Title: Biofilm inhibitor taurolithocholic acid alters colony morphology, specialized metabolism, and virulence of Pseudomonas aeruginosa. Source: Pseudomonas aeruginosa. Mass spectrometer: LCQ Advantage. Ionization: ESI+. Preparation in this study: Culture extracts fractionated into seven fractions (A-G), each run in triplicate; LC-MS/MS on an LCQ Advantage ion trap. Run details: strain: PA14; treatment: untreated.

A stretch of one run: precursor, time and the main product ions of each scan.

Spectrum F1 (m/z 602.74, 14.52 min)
Top, > 50 %: 593.38,522.75,456.89
High, 15–50 %: 603.00,584.98,570.93

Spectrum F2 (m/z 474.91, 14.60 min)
Top, > 50 %: 366.40,362.75,352.22,334.49
High, 15–50 %: 475.07,431.56,399.03,394.48,393.09,390.89,380.36,361.45,349.22,348.43,344.94
Mid, 4–15 %: 453.46,438.82,410.40,398.05,392.09,381.78,378.90,373.65,370.30,351.33,346.94,316.93,183.14

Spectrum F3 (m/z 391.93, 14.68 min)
Top, > 50 %: 278.64,148.85
High, 15–50 %: 260.38,166.70
Mid, 4–15 %: 279.57,149.72

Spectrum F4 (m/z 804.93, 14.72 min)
Top, > 50 %: 413.99,412.87
High, 15–50 %: 772.72,718.79
Mid, 4–15 %: 782.79,768.99

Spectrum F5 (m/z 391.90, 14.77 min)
Top, > 50 %: 278.67,148.83
High, 15–50 %: 260.35,166.71
Mid, 4–15 %: 278.04,149.76,112.52

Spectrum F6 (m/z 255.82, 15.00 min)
Top, > 50 %: 238.65
Mid, 4–15 %: 255.46,246.90,244.17,237.92,236.84,206.05,202.60

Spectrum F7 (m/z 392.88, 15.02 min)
Top, > 50 %: 279.66,278.76,149.85,148.82
High, 15–50 %: 261.40,260.61,167.63,166.66
Mid, 4–15 %: 392.66,280.69,259.98,168.64,150.76,112.59

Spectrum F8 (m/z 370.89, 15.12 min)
Top, > 50 %: 370.70
High, 15–50 %: 363.23,354.76,348.48,342.38,324.75
Mid, 4–15 %: 356.81,352.72,323.20,293.10,240.80,226.32,128.68
Low, ≤ 4 %: 338.76,298.42,282.81

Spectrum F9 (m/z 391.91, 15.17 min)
Top, > 50 %: 278.62,148.87
High, 15–50 %: 260.42,166.67
Mid, 4–15 %: 112.45

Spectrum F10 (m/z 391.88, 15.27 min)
Top, > 50 %: 278.61,148.86
High, 15–50 %: 260.33,166.66

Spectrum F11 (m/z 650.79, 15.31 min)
Top, > 50 %: 651.17,633.11,592.78
High, 15–50 %: 650.50,577.03,555.28
Mid, 4–15 %: 631.84

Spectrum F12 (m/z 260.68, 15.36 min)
Top, > 50 %: 261.06,246.23,242.47,230.94,229.16,139.67,115.72
High, 15–50 %: 249.18,246.97,244.24,243.63,232.49,225.68,184.69,176.84,158.29,148.58
Mid, 4–15 %: 214.65,126.55

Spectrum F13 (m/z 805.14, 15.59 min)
Top, > 50 %: 414.04,412.96
Mid, 4–15 %: 805.20,787.04,776.30,772.55,756.86,712.07

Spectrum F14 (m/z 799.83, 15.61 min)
Top, > 50 %: 798.30,737.47,688.06,677.73,480.74,421.91,337.09
High, 15–50 %: 785.64,781.77,781.00,767.36,732.28,714.31,657.09,513.67

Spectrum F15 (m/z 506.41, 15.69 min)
Top, > 50 %: 426.61
High, 15–50 %: 506.39,498.25,487.34,477.71,470.11,444.62,442.79,423.84,409.92,393.66,390.84,311.94,311.04,303.44,296.93,244.41,230.66,204.59
Mid, 4–15 %: 483.53,474.86,471.04,467.81,464.48,459.88,279.50,267.97

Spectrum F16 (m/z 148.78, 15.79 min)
Top, > 50 %: 116.54
High, 15–50 %: 134.45
Mid, 4–15 %: 148.83

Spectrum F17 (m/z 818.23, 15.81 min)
Top, > 50 %: 765.02,763.18,714.30
High, 15–50 %: 818.16,771.43,766.98,758.30,723.08,565.32,545.77

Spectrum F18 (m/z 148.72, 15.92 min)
Top, > 50 %: 116.53
High, 15–50 %: 148.78,134.34
Mid, 4–15 %: 132.71

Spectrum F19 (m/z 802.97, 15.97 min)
Top, > 50 %: 803.09
High, 15–50 %: 770.46,690.06,574.27
Mid, 4–15 %: 801.13,769.54,687.42,412.80

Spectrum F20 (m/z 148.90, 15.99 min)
Top, > 50 %: 116.47
High, 15–50 %: 148.68,134.37
Mid, 4–15 %: 130.70,72.42

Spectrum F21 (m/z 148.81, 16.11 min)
Top, > 50 %: 116.52
High, 15–50 %: 148.85,134.53

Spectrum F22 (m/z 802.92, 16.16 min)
Top, > 50 %: 786.41,785.14,783.06,735.22,543.48
High, 15–50 %: 764.02,716.87,507.37,411.08,388.14

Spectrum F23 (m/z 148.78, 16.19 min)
Top, > 50 %: 116.53
High, 15–50 %: 148.75,134.49,133.74
Mid, 4–15 %: 130.75,129.83,115.51,60.62

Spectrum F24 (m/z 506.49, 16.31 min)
Top, > 50 %: 506.18,470.49
High, 15–50 %: 477.52,476.06,450.57,447.95,417.60,394.64,376.60,230.78,187.74,186.91
Mid, 4–15 %: 490.99,488.36,469.76,448.70,418.52,406.56,390.62,358.54,352.01,292.88,282.60,202.80

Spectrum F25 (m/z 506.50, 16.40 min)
Top, > 50 %: 491.01,488.06,470.51,448.63,442.53,394.39,310.50
High, 15–50 %: 489.90,478.53,460.98,445.95,407.57,405.51,395.28,393.53,387.35,379.75,355.01,343.58,284.51,268.89,261.34,198.73
Mid, 4–15 %: 489.12,422.63

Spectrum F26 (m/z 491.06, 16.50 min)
Top, > 50 %: 378.62
High, 15–50 %: 266.72
Mid, 4–15 %: 490.87,426.18,417.68,411.29,410.33,409.68,405.05,395.30,394.53,386.66,298.53,283.91,280.66,265.94,262.64

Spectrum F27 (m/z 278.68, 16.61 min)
Top, > 50 %: 204.39,166.63
High, 15–50 %: 148.86
Mid, 4–15 %: 278.97,264.20,195.17,180.52,172.34,148.22,134.83,127.95

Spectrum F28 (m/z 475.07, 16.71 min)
Top, > 50 %: 474.91,394.39,380.36,352.33,334.47
High, 15–50 %: 379.68,366.50,365.73,362.67,351.38
Mid, 4–15 %: 393.20,378.70,377.59,369.64,364.39,349.83,348.62,347.85,338.11

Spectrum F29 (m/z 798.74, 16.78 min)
Top, > 50 %: 799.07
High, 15–50 %: 761.84,628.36,606.54,559.20
Mid, 4–15 %: 772.87,742.50,737.06,685.77
Low, ≤ 4 %: 697.20

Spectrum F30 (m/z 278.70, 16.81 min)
Top, > 50 %: 204.48,166.62,148.84
Mid, 4–15 %: 278.76,180.66,165.73,135.91,130.76

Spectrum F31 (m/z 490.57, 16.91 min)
Top, > 50 %: 378.72,266.60
High, 15–50 %: 409.72,377.47
Mid, 4–15 %: 475.01,418.79,413.86,410.33,394.30,378.11,368.28,362.25,355.22,350.48,346.68,280.69

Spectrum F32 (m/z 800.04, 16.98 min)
Top, > 50 %: 799.77,782.61,781.22,754.87,653.85,596.90,590.21
High, 15–50 %: 771.10,496.78
Mid, 4–15 %: 684.00

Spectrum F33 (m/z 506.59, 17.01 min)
Top, > 50 %: 506.69,456.97,442.17,417.56,410.79
High, 15–50 %: 494.91,490.09,488.07,476.53,460.39,418.83,382.43,379.08,368.31,362.85,351.98,275.63
Mid, 4–15 %: 490.77,474.65,461.32,426.16,424.64,394.32,365.02

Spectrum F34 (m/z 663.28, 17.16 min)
Top, > 50 %: 663.05
High, 15–50 %: 652.52,648.24,647.27,644.79,630.79,583.69,497.31,476.92,336.27
Mid, 4–15 %: 619.70,618.99,607.32,591.00,467.39,413.17

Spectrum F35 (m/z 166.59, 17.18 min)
Top, > 50 %: 148.72
High, 15–50 %: 166.52,152.47,147.80,134.69,119.86
Mid, 4–15 %: 151.42,137.30,133.66,132.43,130.71,122.56

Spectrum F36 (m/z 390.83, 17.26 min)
Top, > 50 %: 278.68,166.65,148.85
High, 15–50 %: 260.26
Mid, 4–15 %: 277.87

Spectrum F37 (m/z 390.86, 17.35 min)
Top, > 50 %: 278.65,166.65,148.86
High, 15–50 %: 260.36
Mid, 4–15 %: 277.79

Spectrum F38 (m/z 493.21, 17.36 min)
Top, > 50 %: 492.91,417.85,412.24,398.40,380.34
High, 15–50 %: 447.40,381.12,356.20,353.31,335.78,285.91,268.60,250.01,240.77
Mid, 4–15 %: 483.67,436.52,422.02,418.90,397.75,396.06,385.94,384.01,379.68,374.72,366.88,352.29,305.55,267.61,265.80,224.14,146.93
Low, ≤ 4 %: 269.58

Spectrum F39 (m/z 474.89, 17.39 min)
Top, > 50 %: 474.92,380.13,366.33,362.75,352.29,334.55
High, 15–50 %: 394.38,351.12,348.48
Mid, 4–15 %: 393.39,379.30,378.62,377.89,376.88,372.79,368.76,365.48,349.50,333.66,316.82,267.34,250.47,222.43

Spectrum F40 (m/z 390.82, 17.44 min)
Top, > 50 %: 278.61,148.86
High, 15–50 %: 260.43,166.66
